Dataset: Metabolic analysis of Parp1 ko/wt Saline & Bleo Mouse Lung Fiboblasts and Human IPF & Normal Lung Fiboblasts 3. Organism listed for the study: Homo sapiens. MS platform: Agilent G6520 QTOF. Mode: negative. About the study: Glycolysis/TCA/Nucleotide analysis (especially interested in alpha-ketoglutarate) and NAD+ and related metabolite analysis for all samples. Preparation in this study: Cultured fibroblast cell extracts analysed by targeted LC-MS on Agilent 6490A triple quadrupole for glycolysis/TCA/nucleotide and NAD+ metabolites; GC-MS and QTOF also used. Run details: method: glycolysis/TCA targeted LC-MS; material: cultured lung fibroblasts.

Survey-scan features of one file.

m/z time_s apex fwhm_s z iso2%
1008.002 1623 8.3e2 9 - -
663.349 1623 7.5e2 44 - -
227.202 1624 1.3e3 11 - -
292.894 1624 6.7e2 13 - -
227.200 1625 1.3e3 18 - -
265.147 1625 9.7e2 44 - -
1080.012 1625 7.2e2 14 - -
173.077 1625 5.8e2 14 - -
130.087 1625 5.6e2 9 - -
257.820 1626 9.0e2 8 - -
909.056 1626 7.5e2 12 - -
978.985 1626 6.8e2 11 - -
1010.023 1626 6.7e2 89 - -
513.294 1627 8.0e2 23 - -
193.053 1628 1.5e3 37 - -
309.174 1628 8.9e2 12 - -
501.264 1628 7.5e2 26 - -
488.277 1628 5.9e2 35 - -
271.224 1628 5.6e2 20 - -
284.265 1629 9.4e2 35 - -
263.055 1629 7.2e2 8 - -
503.279 1629 6.7e2 8 - -
142.019 1629 6.7e2 41 - -
514.670 1629 5.6e2 10 - -
1069.157 1630 1.1e3 8 - -
284.268 1630 9.4e2 11 - -
192.069 1630 6.6e2 20 - -
447.263 1630 5.8e2 9 - -
1069.282 1631 7.2e2 9 - -
279.164 1631 6.9e2 22 - -
293.177 1632 1.5e3 44 1 -
281.247 1632 1.5e3 22 - -
351.223 1632 1.0e3 6 - -
339.031 1632 6.4e2 32 - -
193.055 1633 1.2e3 9 - -
325.183 1633 7.2e2 20 - -
1069.011 1633 5.9e2 9 - -
503.270 1634 9.9e2 21 - -
177.037 1634 6.8e2 4 - -
433.293 1635 9.2e2 35 - -
437.267 1636 7.8e2 10 - -
223.019 1636 7.3e2 31 - -
242.217 1637 7.9e2 28 - -
1177.231 1637 7.5e2 7 - -
234.927 1637 6.2e2 8 - -
249.156 1637 5.8e2 6 - -
263.053 1638 1.0e3 16 - -
209.064 1638 7.2e2 10 - -
219.846 1638 7.0e2 21 - -
725.525 1638 5.6e2 15 - -
227.203 1639 1.2e3 8 - -
197.807 1639 7.6e2 24 - -
274.053 1639 7.5e2 6 - -
236.176 1640 6.0e2 11 - -
121.032 1641 8.3e2 54 - -
661.372 1641 7.7e2 42 - -
1063.021 1641 7.0e2 28 - -
279.162 1641 6.2e2 46 - -
250.976 1641 6.2e2 10 - -
174.958 1642 1.3e3 16 - -
249.160 1642 8.5e2 11 - -
186.972 1642 5.6e2 10 - -
155.945 1643 8.8e2 15 - -
444.239 1644 6.8e2 32 - -
209.933 1645 9.8e2 9 - -
297.153 1645 7.6e2 22 - -
174.059 1645 6.9e2 46 - -
345.089 1645 6.8e2 24 - -
882.024 1645 5.6e2 6 - -
983.998 1647 1.3e3 41 - -
325.016 1649 8.9e2 20 - -
233.924 1649 7.8e2 44 - -
219.845 1651 7.7e2 21 - -
330.917 1651 7.5e2 35 - -
199.168 1651 6.0e2 18 - -
195.904 1651 5.6e2 12 - -
135.893 1652 9.3e2 27 - -
299.000 1652 7.2e2 30 - -
174.056 1652 5.6e2 10 - -
174.954 1653 1.4e3 32 - -
274.050 1653 1.0e3 10 - -
234.921 1653 8.4e2 22 - -
513.297 1655 7.3e2 35 - -
663.352 1656 6.6e2 14 - -
116.970 1657 1.2e3 20 - -
257.818 1657 8.4e2 35 - -
959.520 1657 8.3e2 29 - -
435.081 1657 6.5e2 20 - -
339.034 1657 6.4e2 10 - -
288.909 1658 1.2e3 33 - -
112.985 1658 8.7e2 61 - -
958.509 1658 7.0e2 41 - -
503.269 1658 6.5e2 8 - -
305.018 1659 8.2e2 24 - -
177.041 1660 7.8e2 28 - -
1080.007 1660 6.1e2 31 - -
174.986 1661 7.9e2 19 - -
192.068 1661 5.9e2 21 - -
339.028 1662 7.2e2 13 - -
195.032 1662 7.1e2 37 - -
271.156 1663 9.6e2 48 - -
292.888 1663 6.5e2 18 - -
423.089 1664 8.6e2 8 - -
271.086 1664 6.6e2 42 - -
330.917 1665 1.0e3 47 - -
325.020 1665 8.3e2 28 - -
339.032 1666 8.7e2 11 - -
603.962 1666 6.2e2 17 - -
882.021 1666 5.9e2 58 - -
249.155 1667 5.6e2 7 - -
293.174 1668 1.3e3 16 - -
248.043 1668 1.2e3 9 - -
250.979 1668 6.3e2 38 - -
249.159 1668 5.6e2 24 - -
271.159 1669 9.1e2 16 - -
269.244 1669 7.1e2 32 - -
209.934 1670 9.5e2 22 - -
121.035 1670 7.9e2 14 - -
472.246 1670 6.0e2 18 - -
177.037 1671 7.1e2 7 - -
258.921 1672 1.5e3 45 - -
265.151 1672 7.9e2 7 - -
444.240 1672 5.8e2 12 - -
174.955 1673 1.4e3 32 - -
288.908 1673 1.1e3 72 - -
253.219 1673 1.0e3 13 - -
299.006 1673 9.4e2 5 - -
234.919 1673 6.7e2 5 - -
262.060 1673 6.2e2 11 - -
249.973 1673 6.1e2 16 - -
143.106 1674 1.0e3 53 - -
263.053 1675 1.1e3 10 - -
325.017 1675 1.1e3 45 - -
270.937 1676 6.1e2 16 - -
339.027 1677 7.9e2 12 - -
276.049 1677 5.7e2 15 - -
223.025 1677 5.6e2 10 - -
1034.995 1678 1.1e3 9 - -
417.072 1678 6.5e2 23 - -
312.903 1679 7.1e2 30 - -
423.091 1680 8.7e2 41 - -
487.288 1680 8.1e2 9 - -
305.023 1680 7.7e2 20 - -
271.085 1680 6.8e2 26 - -
292.893 1680 6.8e2 16 - -
150.934 1680 6.5e2 16 - -
325.180 1680 5.7e2 44 - -
316.060 1681 7.8e2 13 - -
297.152 1682 8.3e2 41 - -
255.823 1682 7.1e2 9 - -
437.111 1682 5.8e2 9 - -
176.987 1682 5.6e2 4 - -
209.936 1683 8.8e2 9 - -
265.147 1684 1.0e3 46 - -
262.064 1684 6.0e2 16 - -
693.974 1684 5.9e2 9 - -
388.130 1684 5.8e2 9 - -
280.980 1684 5.6e2 16 - -
284.265 1685 1.2e3 37 - -
171.101 1685 1.2e3 159 - -
263.056 1685 1.1e3 8 - -
209.066 1685 7.2e2 15 - -
325.021 1686 9.5e2 9 - -
176.984 1686 7.7e2 9 - -
271.156 1687 9.2e2 65 - -
199.171 1688 5.8e2 15 - -
183.004 1689 6.0e2 9 - -
293.176 1690 1.4e3 53 - -
135.894 1690 9.3e2 69 - -
941.005 1690 6.2e2 8 - -
281.245 1691 7.6e2 11 - -
978.977 1691 7.6e2 48 - -
388.128 1691 5.9e2 8 - -
176.894 1692 6.3e2 12 - -
347.088 1692 6.1e2 10 - -
250.041 1692 5.7e2 12 - -
192.070 1692 5.7e2 21 - -
325.185 1693 6.7e2 8 - -
155.944 1694 6.2e2 13 - -
173.957 1695 1.0e3 27 - -
195.029 1695 7.1e2 5 - -
223.020 1696 7.5e2 36 - -
380.988 1696 5.7e2 8 - -
199.167 1697 7.1e2 23 - -
250.976 1697 7.0e2 7 - -
693.969 1697 6.5e2 37 - -
158.081 1697 5.8e2 8 - -
309.177 1697 5.6e2 7 - -
856.980 1698 9.6e2 61 - -
299.003 1698 8.1e2 18 - -
177.040 1698 7.5e2 10 - -
269.243 1698 6.4e2 20 - -
994.025 1698 6.3e2 18 - -
1046.002 1698 5.7e2 41 - -
263.052 1699 1.2e3 21 - -
128.033 1700 1.2e3 17 - -
121.031 1700 1.0e3 36 - -
209.066 1700 8.7e2 26 - -
316.064 1700 6.3e2 4 - -
116.072 1700 5.8e2 13 - -
191.023 1700 5.7e2 7 - -
195.903 1701 6.8e2 23 - -
183.005 1701 6.4e2 18 - -
195.033 1702 7.5e2 5 - -
250.033 1702 5.6e2 5 - -
257.817 1703 7.4e2 21 - -
177.036 1703 6.9e2 8 - -
339.027 1703 6.1e2 9 - -
276.044 1703 5.7e2 9 - -
208.071 1704 1.4e3 103 - -
1008.000 1704 1.1e3 43 - -
728.996 1705 8.7e2 56 - -
142.020 1705 5.6e2 17 - -
186.974 1706 6.2e2 19 - -
417.070 1706 6.0e2 15 - -
309.173 1707 7.2e2 10 - -
234.921 1707 6.2e2 26 - -
129.091 1708 1.0e3 12 - -
143.106 1709 1.5e3 239 - -
174.991 1709 1.2e3 11 - -
176.990 1709 6.3e2 7 - -
292.892 1709 5.7e2 9 - -
155.947 1711 6.7e2 12 - -
339.032 1711 6.4e2 6 - -
329.092 1711 5.8e2 10 - -
176.895 1711 5.7e2 17 - -
195.906 1712 6.0e2 17 - -
1080.010 1712 5.8e2 119 - -
1010.013 1713 5.6e2 11 - -
116.970 1714 1.1e3 23 - -
136.931 1715 1.1e3 18 - -
209.068 1715 9.2e2 19 - -
417.075 1716 7.5e2 6 - -
219.845 1716 5.9e2 8 - -
327.017 1716 5.8e2 20 - -
345.013 1717 5.6e2 18 - -
265.150 1718 7.5e2 5 - -
132.995 1718 5.6e2 19 - -
262.058 1719 6.8e2 22 - -
195.032 1719 6.8e2 10 - -
292.892 1719 6.3e2 10 - -
199.169 1720 8.2e2 51 - -
603.950 1720 6.3e2 22 - -
211.064 1720 6.1e2 34 - -
196.903 1720 6.0e2 11 - -
209.933 1721 8.3e2 27 - -
250.036 1721 6.7e2 11 - -
796.021 1721 5.8e2 28 - -
208.070 1722 1.4e3 69 - -
325.179 1722 6.3e2 7 - -
195.903 1723 6.0e2 8 - -
233.922 1723 5.7e2 13 - -
121.032 1724 8.6e2 29 - -
281.248 1725 9.2e2 55 - -
298.999 1725 8.4e2 9 - -
271.154 1725 7.8e2 6 - -
388.125 1725 6.4e2 14 - -
116.071 1725 5.7e2 8 - -
173.957 1726 9.9e2 31 - -
195.028 1726 7.7e2 9 - -
309.172 1727 6.4e2 12 - -
192.071 1727 6.4e2 18 - -
128.033 1728 1.5e3 10 - -
187.097 1728 5.8e2 7 - -
176.895 1728 5.7e2 26 - -
116.971 1729 1.4e3 18 - -
253.215 1729 1.4e3 41 - -
305.020 1729 9.5e2 36 - -
941.003 1729 9.5e2 68 - -
345.088 1729 8.5e2 15 - -
417.069 1729 8.0e2 33 - -
242.175 1729 7.5e2 12 - -
357.927 1729 7.3e2 14 - -
994.024 1729 7.3e2 62 - -
603.957 1729 7.2e2 35 - -
715.975 1729 6.6e2 6 - -
882.022 1729 6.1e2 52 - -
250.980 1730 6.0e2 64 - -
150.933 1731 7.7e2 13 - -
325.183 1731 6.3e2 8 - -
171.138 1732 1.2e3 10 - -
142.019 1732 5.6e2 22 - -
248.045 1733 1.4e3 21 - -
265.149 1733 8.2e2 24 - -
286.913 1736 1.3e3 11 - -
299.004 1736 8.9e2 9 - -
339.031 1736 6.0e2 17 - -
450.100 1736 5.9e2 10 - -
177.041 1737 9.9e2 18 - -
423.093 1737 6.6e2 9 - -
273.154 1737 5.6e2 21 - -
195.032 1738 6.6e2 12 - -
796.015 1738 6.2e2 13 - -
255.823 1738 6.0e2 41 - -
1008.000 1739 1.1e3 40 - -
1010.015 1739 7.5e2 15 - -
223.018 1739 7.2e2 17 - -
999.006 1739 5.9e2 8 - -
121.033 1740 1.0e3 7 - -
487.289 1740 6.3e2 64 - -
279.162 1740 5.9e2 29 - -
423.090 1743 8.3e2 62 - -
298.998 1743 7.9e2 5 - -
325.022 1743 7.3e2 7 - -
435.083 1743 6.9e2 73 - -
94.924 1743 5.6e2 8 - -
884.003 1744 6.1e2 45 - -
693.970 1745 9.6e2 24 - -
312.907 1745 7.1e2 48 - -
187.096 1745 5.9e2 25 - -
327.013 1746 6.6e2 15 - -
195.906 1746 6.5e2 27 - -
151.054 1746 6.5e2 12 - -
286.910 1748 1.4e3 24 - -
250.041 1748 6.2e2 22 - -
257.819 1748 5.7e2 16 - -
269.243 1749 7.2e2 14 - -
293.177 1751 1.3e3 115 - -
288.907 1752 8.1e2 17 - -
128.034 1753 1.5e3 71 - -
263.052 1753 1.4e3 33 - -
121.035 1753 8.5e2 11 - -
176.895 1753 6.2e2 20 - -
417.077 1753 6.2e2 5 - -
309.181 1753 5.7e2 5 - -
225.077 1754 7.3e2 47 - -
242.220 1755 6.7e2 19 - -
195.030 1755 6.4e2 9 - -
151.051 1755 6.3e2 4 - -
271.154 1756 7.7e2 6 - -
709.938 1756 6.0e2 17 - -
603.956 1756 5.6e2 15 - -
150.934 1759 7.4e2 48 - -
339.025 1759 6.1e2 11 - -
325.017 1760 1.1e3 42 - -
330.914 1761 7.5e2 8 - -
417.069 1761 7.2e2 15 - -
185.154 1761 5.8e2 5 - -
339.032 1761 5.6e2 14 - -
603.963 1762 7.0e2 8 - -
297.151 1762 6.2e2 70 - -
999.013 1763 7.0e2 33 - -
176.987 1764 9.3e2 35 - -
209.935 1764 8.0e2 5 - -
276.048 1764 5.9e2 28 - -
347.090 1764 5.6e2 12 - -
1062.011 1765 1.1e3 13 - -
312.907 1765 7.5e2 41 - -
269.246 1766 6.2e2 6 - -
265.145 1767 1.0e3 22 - -
305.019 1767 8.1e2 23 - -
969.000 1767 5.9e2 19 - -
262.063 1768 5.8e2 13 - -
271.085 1770 7.8e2 67 - -
288.908 1770 7.1e2 19 - -
227.201 1771 1.4e3 79 - -
209.932 1771 8.5e2 11 - -
316.061 1772 7.7e2 55 - -
380.995 1772 5.5e2 15 - -
263.052 1773 1.3e3 20 - -
174.990 1773 8.6e2 9 - -
884.010 1773 7.1e2 45 - -
152.934 1773 7.1e2 27 - -
715.971 1773 6.7e2 39 - -
593.978 1773 6.4e2 19 - -
284.267 1774 1.6e3 45 - -
357.930 1774 6.5e2 19 - -
176.898 1774 6.0e2 7 - -
195.033 1775 6.3e2 6 - -
299.003 1776 9.2e2 42 - -
183.007 1776 6.9e2 6 - -
121.032 1779 1.2e3 77 - -
305.016 1779 8.3e2 13 - -
387.014 1779 5.8e2 16 - -
209.068 1781 1.1e3 59 - -
305.247 1781 6.7e2 51 - -
279.226 1781 5.8e2 8 - -
325.182 1781 5.7e2 21 - -
286.911 1782 1.4e3 32 - -
330.919 1782 8.6e2 19 - -
269.241 1782 6.8e2 18 - -
113.020 1783 6.5e2 37 - -
935.965 1785 7.0e2 22 - -
882.023 1785 6.2e2 19 - -
1010.014 1785 6.1e2 14 - -
940.996 1786 9.3e2 5 - -
223.019 1786 7.5e2 17 - -
969.009 1786 5.9e2 10 - -
116.928 1787 1.1e3 99 - -
151.052 1787 8.4e2 38 - -
693.976 1787 7.4e2 8 - -
195.904 1787 7.0e2 37 - -
709.935 1787 6.2e2 16 - -
171.101 1788 1.2e3 35 - -
195.031 1788 8.8e2 18 - -
242.217 1788 7.4e2 11 - -
225.078 1788 6.5e2 9 - -
250.979 1788 6.1e2 19 - -
288.905 1788 6.0e2 15 - -
380.990 1788 5.6e2 24 - -
